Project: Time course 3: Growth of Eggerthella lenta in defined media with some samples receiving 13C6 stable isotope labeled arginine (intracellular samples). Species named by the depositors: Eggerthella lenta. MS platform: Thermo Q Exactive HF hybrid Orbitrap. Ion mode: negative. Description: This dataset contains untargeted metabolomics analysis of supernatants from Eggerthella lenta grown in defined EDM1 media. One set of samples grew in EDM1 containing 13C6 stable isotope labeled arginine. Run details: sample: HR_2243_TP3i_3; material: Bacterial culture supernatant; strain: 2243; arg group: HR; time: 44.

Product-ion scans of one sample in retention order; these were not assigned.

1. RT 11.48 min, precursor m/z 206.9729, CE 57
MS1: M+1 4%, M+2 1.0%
61.9883 / 4 | 75.0033 / 32 | 94.9931 / 3 | 103.9203 / 3 | 118.9931 / 67 | 161.0445 / 2 | 162.9831 / 100 | 206.9728 / 49

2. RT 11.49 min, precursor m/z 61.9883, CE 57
61.9883 / 100

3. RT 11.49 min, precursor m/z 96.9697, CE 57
78.9591 / 100 | 96.9696 / 13

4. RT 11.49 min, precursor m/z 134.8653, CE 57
91.1497 / 1 | 106.2689 / 1 | 134.8655 / 100

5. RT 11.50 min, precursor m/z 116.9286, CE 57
73.0296 / 78 | 99.0089 / 8 | 99.9259 / 71 | 100.9262 / 3 | 116.9286 / 100

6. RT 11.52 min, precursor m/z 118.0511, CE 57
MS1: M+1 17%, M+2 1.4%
72.0092 / 36 | 74.0249 / 64 | 74.0328 / 28 | 100.9261 / 100

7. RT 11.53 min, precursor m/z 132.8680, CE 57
71.0139 / 2 | 104.8462 / 1 | 105.9345 / 1 | 132.8680 / 100

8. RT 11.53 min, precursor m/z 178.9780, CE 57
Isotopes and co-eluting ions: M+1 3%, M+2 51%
58.9718 / 2 | 78.9591 / 2 | 83.9857 / 2 | 90.9982 / 54 | 94.9931 / 17 | 134.9881 / 100 | 136.0992 / 8 | 172.9363 / 2 | 178.9778 / 27

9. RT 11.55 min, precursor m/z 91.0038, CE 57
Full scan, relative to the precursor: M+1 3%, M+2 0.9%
59.7237 / 100 | 77.9142 / 97 | 81.5520 / 99 | 89.0505 / 98

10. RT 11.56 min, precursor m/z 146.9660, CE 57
61.9883 / 100 | 87.9255 / 4 | 102.9488 / 7 | 123.9464 / 8

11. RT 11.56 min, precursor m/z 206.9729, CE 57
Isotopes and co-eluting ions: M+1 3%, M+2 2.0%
61.9884 / 5 | 75.0032 / 31 | 94.9931 / 5 | 103.9204 / 4 | 118.9930 / 80 | 159.8603 / 2 | 162.9830 / 100 | 206.9726 / 47

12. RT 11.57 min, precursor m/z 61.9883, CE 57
61.9883 / 100

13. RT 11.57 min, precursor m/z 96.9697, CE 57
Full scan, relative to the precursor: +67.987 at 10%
78.9591 / 100 | 79.9575 / 2 | 96.9697 / 12

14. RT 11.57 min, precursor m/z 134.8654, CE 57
56.2586 / 1 | 113.3723 / 1 | 119.7297 / 1 | 134.8654 / 100

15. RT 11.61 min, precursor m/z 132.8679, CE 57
58.9157 / 1 | 59.9704 / 1 | 86.0344 / 1 | 132.8679 / 100

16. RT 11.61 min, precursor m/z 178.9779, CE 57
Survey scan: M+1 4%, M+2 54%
90.9982 / 55 | 94.9933 / 12 | 134.9880 / 100 | 136.0991 / 7 | 178.9777 / 33

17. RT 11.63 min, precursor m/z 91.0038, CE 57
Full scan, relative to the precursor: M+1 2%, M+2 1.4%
53.0608 / 94 | 60.0074 / 79 | 64.8974 / 100 | 65.9754 / 88 | 66.9045 / 85 | 68.9925 / 91 | 73.0105 / 87 | 74.8763 / 78 | 80.1114 / 98 | 82.0236 / 95 | 85.9856 / 83

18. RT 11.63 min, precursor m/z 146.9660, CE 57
61.9883 / 100 | 87.9250 / 6 | 102.9487 / 8 | 123.9464 / 8

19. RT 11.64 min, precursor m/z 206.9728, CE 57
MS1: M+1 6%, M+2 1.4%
61.9883 / 3 | 75.0032 / 38 | 94.9930 / 6 | 103.9205 / 2 | 118.9930 / 69 | 162.9830 / 100 | 163.9287 / 2 | 206.9728 / 54

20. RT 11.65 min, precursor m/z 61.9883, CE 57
61.9883 / 100

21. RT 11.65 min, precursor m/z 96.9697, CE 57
78.9591 / 100 | 79.9573 / 3 | 96.9696 / 14

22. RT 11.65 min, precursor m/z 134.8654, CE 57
90.9984 / 1 | 92.0251 / 1 | 134.8654 / 100

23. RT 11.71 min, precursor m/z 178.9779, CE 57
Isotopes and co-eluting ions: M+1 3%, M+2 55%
90.9982 / 53 | 94.9931 / 11 | 134.9880 / 100 | 136.0992 / 6 | 178.9777 / 28

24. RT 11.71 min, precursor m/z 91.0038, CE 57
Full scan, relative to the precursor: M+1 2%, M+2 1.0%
51.0522 / 100

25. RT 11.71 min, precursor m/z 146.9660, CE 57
61.9883 / 100 | 87.9254 / 4 | 102.9487 / 7 | 123.9462 / 7

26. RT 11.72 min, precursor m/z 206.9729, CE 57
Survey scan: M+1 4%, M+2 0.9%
61.9884 / 3 | 75.0033 / 38 | 94.9933 / 6 | 118.9930 / 66 | 162.9830 / 100 | 206.9729 / 48

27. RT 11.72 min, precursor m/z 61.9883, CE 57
61.9883 / 100

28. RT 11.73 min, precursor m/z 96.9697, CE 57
78.9591 / 100 | 79.9575 / 2 | 96.9696 / 10

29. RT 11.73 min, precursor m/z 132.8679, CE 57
61.9887 / 1 | 71.0140 / 1 | 129.8787 / 1 | 132.8679 / 100

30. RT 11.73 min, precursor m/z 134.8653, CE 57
134.0472 / 2 | 134.8346 / 1 | 134.8654 / 100 | 134.8923 / 2

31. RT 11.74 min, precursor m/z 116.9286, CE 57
73.0295 / 67 | 74.0330 / 1 | 99.0084 / 7 | 99.9259 / 69 | 100.9258 / 3 | 116.9286 / 100

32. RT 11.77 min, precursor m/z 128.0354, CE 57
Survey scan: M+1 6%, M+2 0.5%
82.0298 / 5 | 128.0353 / 100

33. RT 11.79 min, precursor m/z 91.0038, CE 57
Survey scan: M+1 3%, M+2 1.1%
53.2174 / 87 | 78.9131 / 100 | 89.0273 / 100

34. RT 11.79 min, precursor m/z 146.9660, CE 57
61.9883 / 100 | 87.9254 / 4 | 102.9490 / 8 | 123.9466 / 7

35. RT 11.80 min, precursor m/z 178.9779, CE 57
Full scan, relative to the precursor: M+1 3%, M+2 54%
78.9591 / 3 | 90.9982 / 52 | 94.9932 / 13 | 104.9285 / 2 | 134.9880 / 100 | 136.0994 / 7 | 178.9775 / 30

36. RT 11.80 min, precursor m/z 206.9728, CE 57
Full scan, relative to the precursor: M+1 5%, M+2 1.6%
61.9883 / 4 | 75.0032 / 32 | 94.9930 / 5 | 118.9930 / 73 | 162.9482 / 2 | 162.9830 / 100 | 206.9729 / 44

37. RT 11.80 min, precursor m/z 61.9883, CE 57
61.9883 / 100

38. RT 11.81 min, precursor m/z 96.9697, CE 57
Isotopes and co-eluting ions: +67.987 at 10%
78.9591 / 100 | 79.9573 / 2 | 96.9697 / 13

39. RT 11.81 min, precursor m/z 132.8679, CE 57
73.0543 / 1 | 132.8680 / 100

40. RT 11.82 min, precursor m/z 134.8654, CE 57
134.0479 / 2 | 134.8363 / 2 | 134.8654 / 100 | 135.0459 / 1
